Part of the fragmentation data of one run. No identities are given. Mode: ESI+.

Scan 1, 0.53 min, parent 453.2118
large (>33%): 451.2156, 453.2110. small (<8%): 393.2079, 394.2112.

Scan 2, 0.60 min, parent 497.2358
large (>33%): 495.2409, 497.2356. small (<8%): 275.1060, 305.1642, 333.0170, 375.2002, 422.1505, 437.2350, 438.2356, 495.1522.

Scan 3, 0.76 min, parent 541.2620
large (>33%): 539.2669, 541.2611. small (<8%): 481.2583, 482.2680, 498.5063.

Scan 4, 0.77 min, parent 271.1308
large (>33%): 271.1316. medium (8-33%): 134.0425, 160.0201, 161.0682, 205.0892, 223.9030, 225.1118, 227.1088, 235.1328, 251.0788.

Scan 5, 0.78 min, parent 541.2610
large (>33%): 539.2642, 541.2606. small (<8%): 168.0896, 288.0959, 297.1228, 442.4839, 481.2650, 482.2681, 498.4894, 507.5070.

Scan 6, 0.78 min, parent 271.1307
large (>33%): 271.1293. medium (8-33%): 249.1163, 251.0802. small (<8%): 129.1011, 131.9741, 135.0523, 163.0284, 197.9522, 207.0561, 250.1317.

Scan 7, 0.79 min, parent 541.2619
large (>33%): 539.2684, 541.2615. medium (8-33%): 481.2627. small (<8%): 110.0762, 156.0884, 363.1658, 437.2327, 451.2155, 453.2245, 539.1589.

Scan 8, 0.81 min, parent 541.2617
large (>33%): 539.2675, 541.2641. small (<8%): 481.2649, 482.2608.

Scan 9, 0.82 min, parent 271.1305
large (>33%): 271.1292. medium (8-33%): 181.0377, 207.0517, 251.0819. small (<8%): 89.0578, 145.0165, 163.0268, 189.0373, 189.1258, 259.7961.

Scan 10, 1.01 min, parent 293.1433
large (>33%): 181.0337, 207.0536, 293.1447. medium (8-33%): 186.9352, 214.0999, 233.0666, 245.9624, 247.0200, 251.0841, 259.1151.

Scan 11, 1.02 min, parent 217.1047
large (>33%): 217.1028. medium (8-33%): 105.0464, 134.0583, 152.9364, 174.0784, 183.1032, 211.0242. small (<8%): 97.9666, 164.9104, 170.0904.

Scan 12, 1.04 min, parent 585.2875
large (>33%): 583.2943, 585.2888. medium (8-33%): 525.2898. small (<8%): 526.2960.

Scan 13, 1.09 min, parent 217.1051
large (>33%): 217.1037. medium (8-33%): 75.0617, 94.9009, 138.0634, 148.1111, 187.9031, 195.0537, 198.0187, 215.0618. small (<8%): 198.1436.

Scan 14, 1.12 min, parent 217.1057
large (>33%): 217.1036. medium (8-33%): 105.0101, 123.0431, 132.9559, 135.1211, 151.9362, 157.0244, 195.0576. small (<8%): 189.1021, 204.0520.

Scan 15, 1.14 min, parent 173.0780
large (>33%): 173.0785. medium (8-33%): 84.9592, 90.9037, 131.9249, 131.9486, 132.0044, 143.9978, 150.0139, 155.0692, 161.0669.

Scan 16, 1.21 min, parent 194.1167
large (>33%): 194.1153. medium (8-33%): 86.0968, 91.9531, 102.9488, 107.0483, 135.0447, 160.9951, 169.1340, 175.1000, 188.9225.

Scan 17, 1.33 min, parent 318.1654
large (>33%): 318.1647. medium (8-33%): 84.0789, 116.0783, 129.0546, 160.0765, 243.1222, 265.9040, 285.8590, 307.6676, 316.1570.

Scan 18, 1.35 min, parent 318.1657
large (>33%): 318.1649. medium (8-33%): 80.0549. small (<8%): 89.0584, 125.0698, 155.0996, 159.1202, 177.0140, 238.0819, 248.1351, 272.1290.

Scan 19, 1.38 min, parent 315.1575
large (>33%): 315.1579. medium (8-33%): 133.0862, 166.0878, 177.1109, 181.0390, 207.0579, 251.0793. small (<8%): 127.0372, 189.0476, 277.0879.

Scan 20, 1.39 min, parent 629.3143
large (>33%): 627.3217, 629.3156. small (<8%): 86.9124, 286.0623, 319.1356, 381.1841, 445.2290, 569.3353, 570.3253, 627.5540.

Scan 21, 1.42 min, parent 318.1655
large (>33%): 318.1648. medium (8-33%): 316.1576. small (<8%): 89.0594, 95.0513, 124.0822, 139.0707, 177.1131, 245.2974, 266.9083, 282.6907.

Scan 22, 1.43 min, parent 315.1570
large (>33%): 315.1568. medium (8-33%): 89.0579, 207.0541, 251.0786. small (<8%): 132.1024, 137.0111, 145.0188, 163.0284, 174.0718, 176.0668.

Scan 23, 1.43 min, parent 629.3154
large (>33%): 627.3180, 629.3104. medium (8-33%): 569.3096. small (<8%): 163.0248, 198.0887, 250.8995, 349.3010, 397.2241, 525.2955, 541.6689.

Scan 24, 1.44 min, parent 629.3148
large (>33%): 627.3210, 629.3181. medium (8-33%): 569.3122. small (<8%): 353.0806, 411.0062, 419.1051, 528.9647, 569.9161, 570.3199, 625.1414.

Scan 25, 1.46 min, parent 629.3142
large (>33%): 627.3193, 629.3127. medium (8-33%): 569.3109. small (<8%): 178.0804, 223.0229, 408.0412, 468.2826, 489.0692, 575.8010, 609.0806.

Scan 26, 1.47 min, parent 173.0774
large (>33%): 173.0780. medium (8-33%): 115.9980, 122.0164, 131.9314, 131.9520, 148.9890, 150.0126, 150.0798, 161.0675, 161.9892.

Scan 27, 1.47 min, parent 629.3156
large (>33%): 627.3191, 629.3148. medium (8-33%): 569.3130. small (<8%): 288.1190, 321.9383, 429.9724, 451.7191, 459.1503, 496.2088, 499.8782.

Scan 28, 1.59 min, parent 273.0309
large (>33%): 164.9988, 206.0238, 250.0190. medium (8-33%): 166.0012, 183.0114, 207.0292, 208.0056, 217.0326, 239.9887, 249.0196.

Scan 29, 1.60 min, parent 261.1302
large (>33%): 239.0183, 261.1283. medium (8-33%): 85.0241, 112.0930, 119.0474, 152.9263, 188.1144, 211.0411, 221.0150, 249.9321.

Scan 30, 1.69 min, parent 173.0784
large (>33%): 155.9761, 173.0757. medium (8-33%): 84.9599, 125.9841, 127.1126, 131.9305, 148.9819, 150.0151, 154.9690, 167.9523.

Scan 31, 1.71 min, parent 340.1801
large (>33%): 340.1811. small (<8%): 89.0628, 137.0629, 153.9490, 163.1509, 243.1378, 297.1736, 333.8950, 338.1556, 338.2542.

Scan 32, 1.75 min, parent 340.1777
large (>33%): 340.1773. small (<8%): 165.0722, 168.9267, 189.8710, 208.1474, 260.0189, 274.9667, 277.0916, 297.0627, 338.1749.

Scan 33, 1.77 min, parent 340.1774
large (>33%): 340.1792. small (<8%): 102.0654, 124.0790, 133.0845, 164.0675, 184.1015, 200.1799, 233.0732, 287.9774, 289.1511.

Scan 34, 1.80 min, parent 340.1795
large (>33%): 340.1788. medium (8-33%): 89.0581. small (<8%): 133.0871, 177.1175, 198.8540, 237.1242, 319.1365, 323.0908, 336.2054, 338.1792.

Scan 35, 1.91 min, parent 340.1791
large (>33%): 340.1779. small (<8%): 133.0852, 166.0901, 181.0360, 214.1093, 255.1504, 275.8932, 329.1892, 338.1730, 338.6713.

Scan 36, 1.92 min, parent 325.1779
large (>33%): 164.0690, 182.0791. medium (8-33%): 103.0402, 126.0905, 136.0753, 155.0822, 220.0788, 272.8848, 285.2806, 315.1920.

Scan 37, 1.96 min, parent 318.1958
large (>33%): 89.0594, 133.0852. medium (8-33%): 80.0535, 102.0694, 124.0802, 155.1001, 177.1113. small (<8%): 134.0892, 283.1748, 293.9001.

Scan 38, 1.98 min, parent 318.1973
large (>33%): 89.0592, 102.0671, 133.0850. medium (8-33%): 80.0551, 124.0813, 155.0978, 177.1102. small (<8%): 107.0711, 111.0741, 120.0739.

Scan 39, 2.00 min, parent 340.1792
large (>33%): 340.1803. small (<8%): 89.0587, 102.0668, 114.9189, 144.0780, 152.0393, 193.0646, 313.1616, 337.3603, 338.1761.

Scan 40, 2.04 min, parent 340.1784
large (>33%): 340.1794. small (<8%): 89.0601, 124.0793, 149.0406, 165.0955, 177.1137, 205.1034, 243.9008, 251.0713, 337.9143.

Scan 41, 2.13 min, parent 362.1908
large (>33%): 362.1898. medium (8-33%): 177.1141. small (<8%): 89.0026, 144.0671, 189.1056, 231.0801, 234.8457, 239.1606, 263.0796, 360.1300.

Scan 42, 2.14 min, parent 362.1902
large (>33%): 362.1923. small (<8%): 89.0592, 133.0883, 135.0868, 166.0868, 177.1107, 253.1156, 278.1172, 359.6782, 360.1846.

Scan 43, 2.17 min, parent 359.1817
large (>33%): 359.1840. medium (8-33%): 89.0597, 133.0854, 166.0941, 188.1027, 199.1811. small (<8%): 210.1163, 221.1439, 227.1740, 251.0791.

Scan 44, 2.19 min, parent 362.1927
large (>33%): 362.1916. medium (8-33%): 89.0584. small (<8%): 124.0806, 133.0847, 144.0743, 177.1131, 333.1598, 334.8435, 359.6830, 360.1879.

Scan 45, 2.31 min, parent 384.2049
large (>33%): 384.2054. medium (8-33%): 89.0590, 133.0851. small (<8%): 144.0752, 166.0901, 177.1117, 188.1045, 210.1158, 381.7013, 382.2015.

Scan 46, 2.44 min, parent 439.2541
large (>33%): 89.0597, 133.0844, 166.0894. medium (8-33%): 87.0426, 144.0766, 177.1133, 188.1040, 437.2401. small (<8%): 134.0887, 210.1125.

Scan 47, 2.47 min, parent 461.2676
large (>33%): 89.0597, 133.0842, 177.1131. medium (8-33%): 144.0779, 155.0996, 166.0901, 175.0968, 188.1030, 221.1412. small (<8%): 87.0456.

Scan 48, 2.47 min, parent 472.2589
large (>33%): 89.0597, 133.0845, 472.2594. medium (8-33%): 87.0422, 177.1125. small (<8%): 124.0822, 134.0888, 166.0919, 469.2470, 469.7493.

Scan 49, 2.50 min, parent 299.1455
large (>33%): 299.1454. medium (8-33%): 123.0452, 131.9756, 145.0635, 245.0482, 275.0488, 279.2281, 281.1126, 282.1230, 297.1557.

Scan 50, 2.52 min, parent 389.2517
large (>33%): 389.2522. medium (8-33%): 142.0623, 162.0920, 180.1061, 264.0882, 283.1020, 344.2210. small (<8%): 147.1152, 249.0828, 387.2368.

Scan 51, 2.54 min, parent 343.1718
large (>33%): 343.1723. medium (8-33%): 341.1451, 341.1855. small (<8%): 107.0447, 127.0782, 132.0966, 166.0850, 256.0703, 267.1241, 341.2572.

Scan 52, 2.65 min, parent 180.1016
large (>33%): 180.0987. medium (8-33%): 93.0697, 108.0795, 119.0854, 120.0801, 121.0835, 134.0934, 161.0952, 163.1175. small (<8%): 162.0886.

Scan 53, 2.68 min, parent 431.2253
large (>33%): 431.2251. medium (8-33%): 89.0575, 124.0807, 133.0845, 180.1016, 429.2476. small (<8%): 168.0990, 273.1003, 415.2330, 429.1806.

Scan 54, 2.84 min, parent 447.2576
large (>33%): 430.3330, 447.2558. medium (8-33%): 431.3356. small (<8%): 89.0616, 128.0688, 157.0994, 161.1299, 180.1025, 260.1639, 445.2310.

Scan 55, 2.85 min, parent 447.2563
large (>33%): 430.3318, 447.2556. small (<8%): 128.0698, 161.1325, 180.1008, 412.3200, 428.3145, 429.3076, 431.3328, 445.2418.

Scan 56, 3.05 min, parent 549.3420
large (>33%): 299.1766, 300.1818, 301.1913, 549.3406. medium (8-33%): 225.1380, 227.1549, 271.1455, 426.2787, 546.3401, 547.3379.

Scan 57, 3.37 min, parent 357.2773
large (>33%): 93.0672, 355.2555, 357.2779. medium (8-33%): 81.0707, 95.0534, 121.1012, 149.1227, 163.1008, 221.1521, 327.1590.

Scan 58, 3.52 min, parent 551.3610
large (>33%): 136.1119, 180.1015. medium (8-33%): 181.1052, 259.1802, 305.1854, 549.3389. small (<8%): 120.0791, 121.0886, 306.1889, 548.3231.

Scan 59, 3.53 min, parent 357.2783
large (>33%): 357.2812. medium (8-33%): 105.0688, 109.1007, 119.0846, 135.1166, 149.1342, 161.1314, 181.1247, 243.2104, 355.2616.

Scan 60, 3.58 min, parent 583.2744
large (>33%): 581.2927, 583.2731. medium (8-33%): 145.0998, 159.1150, 201.1618, 463.2270, 521.2735, 523.2501. small (<8%): 131.0847, 143.0844.

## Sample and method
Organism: Homo sapiens
Mass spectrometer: maXis
Preparation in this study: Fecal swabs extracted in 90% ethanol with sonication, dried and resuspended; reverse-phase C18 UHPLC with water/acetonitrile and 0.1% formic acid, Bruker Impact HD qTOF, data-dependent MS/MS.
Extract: 90% ethanol
Material: feces (swab extract)
Dataset: AMG 500 09202016
